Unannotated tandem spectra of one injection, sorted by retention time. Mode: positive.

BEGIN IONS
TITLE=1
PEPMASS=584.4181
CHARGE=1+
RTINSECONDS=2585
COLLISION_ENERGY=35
221.1512 21
222.2038 6
223.1765 5
370.9000 5
372.9667 5
377.3765 9
378.3172 5
386.3161 6
400.3890 5
425.3943 9
426.3831 11
443.2877 5
477.4752 6
478.4792 7
491.3865 63
492.3973 100
565.4459 28
566.4444 36
END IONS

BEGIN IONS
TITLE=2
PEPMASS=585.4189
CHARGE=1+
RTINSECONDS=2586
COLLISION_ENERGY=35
209.2496 4
221.1797 10
223.1968 11
375.2979 5
377.3388 6
379.3499 4
401.4024 4
425.3627 4
427.4313 10
479.4302 5
491.4527 18
492.4159 25
493.3639 100
494.4354 15
565.3571 11
566.5066 9
567.4974 9
568.4387 5
END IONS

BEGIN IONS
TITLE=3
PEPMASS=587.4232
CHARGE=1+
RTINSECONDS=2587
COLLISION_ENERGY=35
221.2175 3
223.1852 11
225.2330 4
377.2836 4
379.3474 4
389.4248 4
403.4308 4
429.4608 7
481.4377 4
493.3890 6
494.4189 29
495.4561 100
513.4626 3
566.6421 3
567.4763 11
568.5704 9
569.5501 21
END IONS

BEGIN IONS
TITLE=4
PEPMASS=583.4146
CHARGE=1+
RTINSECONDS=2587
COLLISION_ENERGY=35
221.1197 14
364.3107 4
375.3667 4
377.3506 5
385.4274 4
399.3487 4
425.4558 10
477.3887 6
491.3970 100
565.3817 21
END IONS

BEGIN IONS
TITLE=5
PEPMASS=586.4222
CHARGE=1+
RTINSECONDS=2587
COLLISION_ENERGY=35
183.1666 3
209.1931 4
221.1355 6
223.1935 12
379.3980 4
380.3329 3
402.4074 3
427.4225 9
428.3394 7
479.2501 5
480.3949 5
493.3410 52
494.4067 100
548.4479 4
565.3926 3
566.4824 6
567.4709 11
568.4028 15
END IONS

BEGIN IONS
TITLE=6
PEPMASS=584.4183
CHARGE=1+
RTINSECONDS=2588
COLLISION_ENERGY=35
207.1656 5
221.2153 20
222.2391 7
365.3364 5
371.0089 6
373.0623 10
377.3347 8
378.3698 7
386.3566 6
400.4078 6
425.4830 11
426.4341 13
478.4047 6
491.5690 78
492.3939 100
548.5515 9
565.4914 14
566.4767 36
END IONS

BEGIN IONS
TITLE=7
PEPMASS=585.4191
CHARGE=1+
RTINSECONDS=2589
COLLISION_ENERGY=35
209.2606 5
221.2007 11
223.2300 13
247.2180 4
373.1309 5
377.3831 5
379.2600 4
401.4088 5
425.3751 5
427.3271 12
479.4297 5
491.3821 27
493.3983 100
494.3878 16
565.4587 18
566.4932 9
567.4145 12
568.5517 5
END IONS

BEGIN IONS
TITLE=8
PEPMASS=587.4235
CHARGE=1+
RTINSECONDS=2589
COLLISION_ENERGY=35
223.2129 9
235.2088 3
377.4538 3
379.3199 6
389.3542 3
403.3073 5
429.3935 9
481.5236 5
493.4574 5
494.5416 26
495.4334 100
566.6127 4
567.4789 8
568.4990 6
569.4871 25
END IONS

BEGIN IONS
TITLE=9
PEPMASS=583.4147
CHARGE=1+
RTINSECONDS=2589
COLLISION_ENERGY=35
221.2160 14
377.2179 6
385.3785 4
399.3322 5
425.3633 10
477.3659 4
491.3346 100
547.4849 3
565.4485 21
END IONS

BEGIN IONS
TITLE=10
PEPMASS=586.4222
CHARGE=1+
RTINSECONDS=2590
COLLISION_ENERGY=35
221.2552 7
222.2171 5
223.1953 14
224.2351 4
235.2267 4
379.3333 5
393.3527 4
401.3100 5
427.3599 11
428.4286 10
479.3920 6
480.4526 4
493.3630 63
494.3923 100
565.4815 5
566.4565 8
567.4146 16
568.4081 21
END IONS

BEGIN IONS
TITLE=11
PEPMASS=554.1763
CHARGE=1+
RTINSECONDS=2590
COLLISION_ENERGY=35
295.1831 8
355.1888 16
370.3964 8
371.0369 100
387.1797 7
411.3980 9
412.2681 15
413.4759 5
438.6748 6
470.8626 5
472.0665 8
508.4647 15
518.7746 29
533.7985 6
534.8216 13
535.5962 54
536.3937 66
545.2050 7
END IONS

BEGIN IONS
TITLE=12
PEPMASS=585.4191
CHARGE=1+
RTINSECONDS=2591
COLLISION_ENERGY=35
209.2572 5
221.1176 13
373.0443 5
375.3536 4
387.4058 5
401.4505 4
425.3615 4
426.3796 4
427.3397 8
479.3986 4
491.3488 25
492.3908 32
493.3821 100
494.4216 13
565.4034 14
566.4211 7
567.4493 10
568.4320 6
END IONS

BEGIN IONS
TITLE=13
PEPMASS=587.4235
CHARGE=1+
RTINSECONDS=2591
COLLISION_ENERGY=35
223.1938 13
225.2628 5
357.1549 4
379.3433 5
389.4780 5
403.4092 6
428.6733 6
429.4012 13
475.3793 6
481.3578 7
489.3508 5
493.3443 6
494.7902 48
495.4816 100
513.3719 7
567.5087 13
568.5467 8
569.4637 43
END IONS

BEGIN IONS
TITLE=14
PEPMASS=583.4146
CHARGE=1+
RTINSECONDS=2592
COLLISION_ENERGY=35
221.1790 13
371.1151 4
372.0286 4
377.3672 6
385.3135 4
399.1939 4
425.3750 10
477.3481 5
491.3755 100
547.4991 3
565.3613 20
END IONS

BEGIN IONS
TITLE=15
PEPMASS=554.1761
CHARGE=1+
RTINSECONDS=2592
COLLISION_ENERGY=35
289.0083 3
299.1498 4
371.0278 100
411.2476 16
412.2448 5
491.1631 3
509.3415 6
518.8166 32
534.4913 11
535.5491 44
536.3879 42
537.1108 7
END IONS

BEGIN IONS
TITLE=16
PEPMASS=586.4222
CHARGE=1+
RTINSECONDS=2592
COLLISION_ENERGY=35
221.1802 5
223.2098 9
224.2636 4
375.2858 3
401.3154 3
402.4033 3
427.3503 4
428.3333 9
479.2449 3
480.4689 5
493.3096 32
494.3542 100
530.4407 3
548.2232 3
566.2236 4
567.4841 6
568.4482 15
END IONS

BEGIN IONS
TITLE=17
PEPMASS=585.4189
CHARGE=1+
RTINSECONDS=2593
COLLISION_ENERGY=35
221.1304 14
223.1856 13
235.1736 4
370.9661 4
372.9974 10
375.4078 4
377.3049 7
379.3787 5
425.3522 6
427.3625 11
479.3500 5
491.4160 30
492.5358 40
493.3776 100
494.4650 13
565.3962 17
566.4483 10
567.4088 12
END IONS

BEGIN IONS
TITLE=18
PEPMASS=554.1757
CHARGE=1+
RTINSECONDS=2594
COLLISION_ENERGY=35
320.0186 6
327.3541 4
355.1502 11
371.0505 100
411.4628 5
412.2186 7
442.3544 7
497.1769 6
501.6835 6
509.2116 9
518.0374 7
518.8279 23
523.4951 4
530.8930 6
534.0825 13
535.3380 50
536.1393 89
537.3406 8
END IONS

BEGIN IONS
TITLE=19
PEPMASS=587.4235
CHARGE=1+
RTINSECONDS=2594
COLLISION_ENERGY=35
223.2240 14
225.2724 7
337.3972 6
379.2637 5
389.3367 7
403.4115 8
429.5031 14
475.3905 8
477.5315 8
481.4562 8
489.5449 8
494.9656 47
495.5828 100
503.4232 8
513.4715 8
567.4772 15
568.7233 10
569.4966 70
END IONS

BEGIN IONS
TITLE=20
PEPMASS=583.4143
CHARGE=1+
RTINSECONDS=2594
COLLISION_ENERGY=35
209.1342 5
221.2756 11
364.4356 3
371.1736 8
372.1069 10
375.2964 3
377.3419 4
385.3743 5
399.4052 5
425.2732 11
477.4070 6
491.3701 100
547.2816 4
565.4851 22
END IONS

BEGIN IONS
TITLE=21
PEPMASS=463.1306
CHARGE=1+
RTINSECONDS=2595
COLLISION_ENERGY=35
177.1920 5
193.1324 16
194.1554 7
207.2405 12
208.2050 7
209.0524 6
209.9357 5
211.1312 6
227.0206 5
281.2174 9
296.9539 9
309.2455 5
353.2175 5
370.9463 14
399.4706 9
422.3174 6
428.7948 5
444.8845 100
END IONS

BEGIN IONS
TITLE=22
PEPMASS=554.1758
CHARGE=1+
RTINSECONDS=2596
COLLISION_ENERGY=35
370.9967 100
518.7792 13
534.6915 3
535.3828 5
536.1885 21
END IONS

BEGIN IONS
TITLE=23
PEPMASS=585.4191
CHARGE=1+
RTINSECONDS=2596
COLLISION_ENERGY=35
223.2655 7
401.4715 3
427.4692 7
493.3277 100
565.4932 3
567.3568 11
END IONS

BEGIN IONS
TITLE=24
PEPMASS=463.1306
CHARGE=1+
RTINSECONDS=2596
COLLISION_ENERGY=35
193.1244 9
194.1144 7
195.1988 4
207.0490 10
208.1456 12
209.0462 4
223.1832 6
296.9070 12
320.9471 5
371.0609 19
381.2038 7
398.8888 6
416.4093 5
422.0770 6
427.1227 5
444.2307 19
444.9119 100
445.8380 9
END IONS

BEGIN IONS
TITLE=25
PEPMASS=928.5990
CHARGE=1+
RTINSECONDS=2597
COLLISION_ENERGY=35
337.3282 4
489.4564 3
529.4779 4
569.5926 23
587.4306 100
611.5397 3
731.3456 5
881.9348 3
END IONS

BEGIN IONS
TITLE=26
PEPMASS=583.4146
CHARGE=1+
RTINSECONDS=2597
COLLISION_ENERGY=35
207.2362 4
221.1848 10
364.4236 4
371.1925 11
372.0283 23
377.3125 3
385.2609 3
425.4265 9
477.5624 4
491.3619 100
519.8461 3
565.3731 23
END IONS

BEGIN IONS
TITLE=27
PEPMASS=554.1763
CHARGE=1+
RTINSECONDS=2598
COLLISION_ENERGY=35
370.9503 100
518.9732 14
534.4030 3
535.4519 11
536.3751 19
END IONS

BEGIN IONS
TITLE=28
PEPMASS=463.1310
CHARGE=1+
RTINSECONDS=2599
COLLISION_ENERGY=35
149.1754 12
190.9235 7
193.1525 21
194.0369 16
195.1244 14
207.0537 16
208.0852 15
209.2188 12
223.1316 8
296.8642 10
343.1659 6
370.8570 20
399.1177 28
421.7382 8
427.1291 9
444.3243 35
445.1951 100
453.6938 7
END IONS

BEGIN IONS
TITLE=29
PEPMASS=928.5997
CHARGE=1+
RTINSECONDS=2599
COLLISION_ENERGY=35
471.4521 3
569.4758 13
587.4460 100
731.3568 3
881.9297 5
896.3564 4
END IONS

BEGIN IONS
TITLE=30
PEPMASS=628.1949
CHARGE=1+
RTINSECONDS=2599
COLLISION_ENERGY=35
191.1488 7
207.0508 18
223.1775 33
240.8105 7
267.1760 12
297.0104 6
355.1285 36
371.0593 100
391.4244 3
429.1071 8
445.0276 37
591.5515 6
592.7141 37
607.5063 3
609.5668 23
610.4194 24
END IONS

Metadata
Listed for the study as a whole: Physcomitrium patens, blank sample
Acquired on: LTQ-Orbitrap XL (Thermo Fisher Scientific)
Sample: strain: Gransden; organism: Physcomitrium patens; tissue: gametophore
Study: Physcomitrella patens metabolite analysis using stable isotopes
